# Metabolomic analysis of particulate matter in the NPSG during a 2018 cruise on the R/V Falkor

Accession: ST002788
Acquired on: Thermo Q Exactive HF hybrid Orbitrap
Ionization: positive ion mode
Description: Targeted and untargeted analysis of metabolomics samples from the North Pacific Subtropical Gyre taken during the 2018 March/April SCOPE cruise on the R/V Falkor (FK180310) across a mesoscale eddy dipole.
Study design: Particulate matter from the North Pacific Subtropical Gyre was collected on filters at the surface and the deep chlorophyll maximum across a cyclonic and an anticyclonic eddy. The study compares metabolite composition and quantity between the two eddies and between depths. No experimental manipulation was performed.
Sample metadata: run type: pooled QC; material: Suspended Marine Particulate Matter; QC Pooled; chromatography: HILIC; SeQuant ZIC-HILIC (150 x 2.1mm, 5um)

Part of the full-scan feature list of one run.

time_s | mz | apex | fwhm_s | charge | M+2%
931 | 91.543 | 4.3e4 | 33 | - | -
931 | 303.959 | 3.5e4 | 11 | - | -
932 | 318.228 | 3.8e4 | 8 | - | -
932 | 202.108 | 3.7e4 | 17 | - | -
933 | 165.064 | 6.9e4 | 32 | - | -
933 | 149.133 | 4.1e4 | 36 | - | -
933 | 244.191 | 4.0e4 | 19 | - | -
933 | 152.128 | 3.5e4 | 39 | - | -
933 | 98.069 | 5.2e4 | 259 | - | -
934 | 279.159 | 4.1e4 | 11 | - | -
934 | 318.112 | 3.3e4 | 12 | - | -
934 | 251.164 | 3.3e4 | 5 | - | -
934 | 128.107 | 3.1e4 | 14 | - | -
935 | 220.920 | 3.6e4 | 20 | - | -
935 | 294.155 | 3.5e4 | 6 | - | -
936 | 167.071 | 6.1e4 | 93 | - | -
936 | 274.201 | 3.3e4 | 9 | - | -
936 | 360.202 | 3.2e4 | 33 | - | -
936 | 106.038 | 3.1e4 | 17 | - | -
937 | 126.035 | 4.1e4 | 38 | - | -
937 | 310.311 | 3.9e4 | 40 | - | -
937 | 173.117 | 3.8e4 | 28 | - | -
937 | 280.176 | 3.7e4 | 69 | - | -
938 | 85.065 | 5.0e4 | 184 | - | -
938 | 315.180 | 4.0e4 | 77 | - | -
938 | 227.212 | 3.8e4 | 27 | - | -
939 | 152.082 | 4.6e4 | 112 | - | -
939 | 245.139 | 4.4e4 | 276 | - | -
939 | 292.139 | 3.8e4 | 16 | - | -
939 | 114.055 | 3.6e4 | 7 | - | -
939 | 96.089 | 3.4e4 | 13 | - | -
939 | 259.118 | 3.2e4 | 12 | - | -
939 | 163.133 | 3.1e4 | 15 | - | -
939 | 188.092 | 3.1e4 | 9 | - | -
940 | 352.197 | 5.0e4 | 221 | - | -
940 | 147.117 | 4.2e4 | 135 | - | -
940 | 308.991 | 4.1e4 | 7 | - | -
940 | 225.149 | 4.1e4 | 61 | - | -
940 | 119.036 | 4.1e4 | 16 | - | -
940 | 277.199 | 3.6e4 | 56 | - | -
940 | 414.981 | 3.3e4 | 17 | - | -
940 | 110.105 | 3.2e4 | 9 | - | -
941 | 360.238 | 3.6e4 | 6 | - | -
941 | 216.123 | 3.1e4 | 6 | - | -
942 | 108.081 | 3.4e4 | 59 | - | -
942 | 346.186 | 3.1e4 | 7 | - | -
943 | 170.068 | 1.7e5 | 25 | - | -
943 | 167.143 | 3.6e4 | 21 | - | -
943 | 99.041 | 3.5e4 | 29 | - | -
943 | 303.959 | 3.4e4 | 24 | - | -
943 | 228.131 | 3.3e4 | 16 | - | -
943 | 335.189 | 3.2e4 | 13 | - | -
943 | 228.232 | 2.9e4 | 6 | - | -
943 | 232.118 | 4.1e4 | 16 | - | -
943 | 142.048 | 3.6e4 | 16 | - | -
943 | 383.400 | 3.2e4 | 8 | - | -
943 | 290.269 | 2.9e4 | 6 | - | -
944 | 83.086 | 3.3e4 | 30 | - | -
945 | 185.026 | 5.5e4 | 304 | - | -
945 | 241.155 | 4.0e4 | 22 | - | -
945 | 374.217 | 3.8e4 | 22 | - | -
945 | 242.139 | 3.7e4 | 38 | - | -
945 | 266.160 | 3.7e4 | 141 | - | -
946 | 378.249 | 3.3e4 | 40 | - | -
947 | 315.180 | 3.9e4 | 58 | - | -
947 | 89.060 | 2.9e4 | 5 | - | -
948 | 95.050 | 8.3e4 | 23 | - | -
948 | 274.201 | 3.0e4 | 6 | - | -
949 | 113.096 | 3.8e4 | 94 | - | -
949 | 228.160 | 3.2e4 | 11 | - | -
950 | 167.047 | 1.4e5 | 230 | - | -
950 | 168.102 | 4.8e4 | 229 | - | -
950 | 241.004 | 3.8e4 | 28 | - | -
950 | 143.107 | 3.7e4 | 19 | - | -
950 | 253.180 | 3.6e4 | 27 | - | -
950 | 207.138 | 3.6e4 | 7 | - | -
951 | 334.222 | 6.6e4 | 181 | - | -
951 | 338.217 | 4.3e4 | 155 | - | -
951 | 390.212 | 3.8e4 | 40 | - | -
951 | 214.144 | 3.7e4 | 27 | - | -
952 | 174.113 | 5.8e4 | 278 | - | -
952 | 231.123 | 3.6e4 | 21 | - | -
953 | 95.049 | 7.0e4 | 5 | - | -
953 | 224.037 | 5.4e4 | 181 | - | -
953 | 337.205 | 3.6e4 | 6 | - | -
954 | 242.139 | 3.6e4 | 6 | - | -
954 | 166.098 | 4.7e4 | 199 | - | -
955 | 179.054 | 3.7e4 | 8 | - | -
956 | 91.543 | 5.5e4 | 39 | - | -
956 | 366.212 | 3.4e4 | 9 | - | -
957 | 168.044 | 1.7e5 | 232 | - | -
957 | 125.020 | 9.7e4 | 158 | - | -
957 | 167.071 | 6.2e4 | 122 | - | -
957 | 251.128 | 4.4e4 | 139 | - | -
957 | 222.149 | 3.5e4 | 11 | - | -
957 | 404.264 | 3.4e4 | 13 | - | -
957 | 175.112 | 3.3e4 | 10 | - | -
957 | 332.170 | 3.1e4 | 5 | - | -
957 | 272.186 | 2.9e4 | 15 | - | -
958 | 269.035 | 2.0e5 | 345 | - | -
958 | 304.212 | 3.9e4 | 84 | - | -
958 | 117.103 | 3.5e4 | 22 | - | -
959 | 166.071 | 1.4e5 | 370 | - | -
959 | 115.087 | 8.3e4 | 116 | - | -
959 | 271.008 | 7.3e4 | 392 | - | -
959 | 199.181 | 3.7e4 | 18 | - | -
959 | 410.239 | 3.5e4 | 5 | - | -
959 | 286.165 | 3.4e4 | 9 | - | -
959 | 149.133 | 3.3e4 | 17 | - | -
959 | 325.202 | 3.3e4 | 8 | - | -
959 | 227.212 | 3.2e4 | 25 | - | -
959 | 126.103 | 3.2e4 | 19 | - | -
959 | 278.212 | 3.2e4 | 14 | - | -
959 | 115.095 | 3.1e4 | 8 | - | -
960 | 95.050 | 8.3e4 | 21 | - | -
960 | 105.954 | 4.1e4 | 83 | - | -
960 | 185.154 | 3.9e4 | 75 | - | -
960 | 147.117 | 3.5e4 | 26 | - | -
960 | 96.089 | 3.1e4 | 6 | - | -
962 | 136.076 | 3.9e4 | 68 | - | -
962 | 173.117 | 3.7e4 | 23 | - | -
963 | 167.143 | 3.7e4 | 12 | - | -
963 | 198.149 | 3.4e4 | 37 | - | -
963 | 294.155 | 3.1e4 | 10 | - | -
965 | 143.107 | 3.1e4 | 5 | - | -
965 | 191.107 | 3.4e4 | 28 | - | -
966 | 336.326 | 3.5e4 | 10 | - | -
967 | 177.091 | 3.5e4 | 23 | - | -
969 | 366.212 | 4.1e4 | 45 | - | -
969 | 207.102 | 3.3e4 | 18 | - | -
969 | 122.689 | 3.2e4 | 6 | - | -
969 | 308.991 | 3.1e4 | 8 | - | -
970 | 182.024 | 1.4e5 | 236 | - | -
970 | 126.035 | 3.9e4 | 69 | - | -
970 | 140.067 | 3.1e4 | 12 | - | -
970 | 138.100 | 3.0e4 | 27 | - | -
971 | 165.064 | 7.6e4 | 12 | - | -
971 | 236.149 | 3.8e4 | 15 | - | -
971 | 139.087 | 3.4e4 | 32 | - | -
971 | 154.123 | 3.3e4 | 14 | - | -
972 | 277.199 | 4.0e4 | 6 | - | -
972 | 104.908 | 3.7e4 | 100 | - | -
972 | 131.082 | 3.7e4 | 49 | - | -
972 | 311.186 | 3.3e4 | 13 | - | -
973 | 199.181 | 3.1e4 | 10 | - | -
974 | 390.249 | 3.2e4 | 10 | - | -
974 | 128.107 | 3.0e4 | 7 | - | -
975 | 220.920 | 3.7e4 | 14 | - | -
975 | 279.159 | 3.5e4 | 9 | - | -
975 | 163.133 | 3.5e4 | 29 | - | -
976 | 414.981 | 4.1e4 | 19 | - | -
976 | 360.202 | 3.7e4 | 20 | - | -
976 | 185.154 | 3.7e4 | 26 | - | -
976 | 147.113 | 5.3e4 | 34 | - | -
976 | 149.133 | 3.3e4 | 6 | - | -
976 | 191.107 | 3.1e4 | 49 | - | -
976 | 278.212 | 3.0e4 | 11 | - | -
977 | 270.012 | 7.0e4 | 336 | - | -
978 | 95.050 | 7.2e4 | 12 | - | -
978 | 274.274 | 4.6e4 | 82 | - | -
978 | 229.107 | 4.4e4 | 178 | - | -
978 | 220.118 | 3.7e4 | 56 | - | -
978 | 232.191 | 2.9e4 | 10 | - | -
979 | 102.128 | 5.0e4 | 169 | - | -
979 | 115.095 | 3.1e4 | 6 | - | -
979 | 106.038 | 3.1e4 | 11 | - | -
980 | 501.914 | 3.9e4 | 12 | - | -
980 | 357.099 | 3.5e4 | 30 | - | -
980 | 122.689 | 3.3e4 | 10 | - | -
980 | 274.201 | 3.1e4 | 22 | - | -
981 | 356.280 | 3.4e4 | 16 | - | -
981 | 310.311 | 3.2e4 | 5 | - | -
982 | 240.022 | 1.4e5 | 284 | - | -
982 | 96.089 | 3.4e4 | 9 | - | -
982 | 330.191 | 2.9e4 | 14 | - | -
983 | 152.128 | 3.8e4 | 35 | - | -
983 | 225.149 | 3.6e4 | 24 | - | -
983 | 214.144 | 3.1e4 | 8 | - | -
983 | 122.105 | 3.0e4 | 28 | - | -
984 | 277.199 | 3.7e4 | 8 | - | -
984 | 332.171 | 3.5e4 | 13 | - | -
984 | 228.131 | 3.4e4 | 42 | - | -
984 | 294.155 | 3.1e4 | 17 | - | -
985 | 279.159 | 3.6e4 | 14 | - | -
987 | 390.249 | 4.2e4 | 37 | - | -
987 | 261.134 | 3.6e4 | 23 | - | -
987 | 149.133 | 3.4e4 | 16 | - | -
987 | 95.050 | 6.2e4 | 5 | - | -
988 | 224.128 | 3.0e4 | 7 | - | -
989 | 112.087 | 3.2e4 | 6 | - | -
989 | 106.038 | 3.1e4 | 8 | - | -
989 | 117.103 | 3.0e4 | 16 | - | -
990 | 437.997 | 4.4e4 | 63 | - | -
990 | 308.207 | 4.0e4 | 77 | - | -
990 | 154.123 | 3.9e4 | 14 | - | -
990 | 310.311 | 3.8e4 | 13 | - | -
990 | 290.269 | 3.5e4 | 13 | - | -
990 | 186.944 | 3.5e4 | 46 | - | -
990 | 275.149 | 3.0e4 | 9 | - | -
991 | 242.139 | 4.2e4 | 39 | - | -
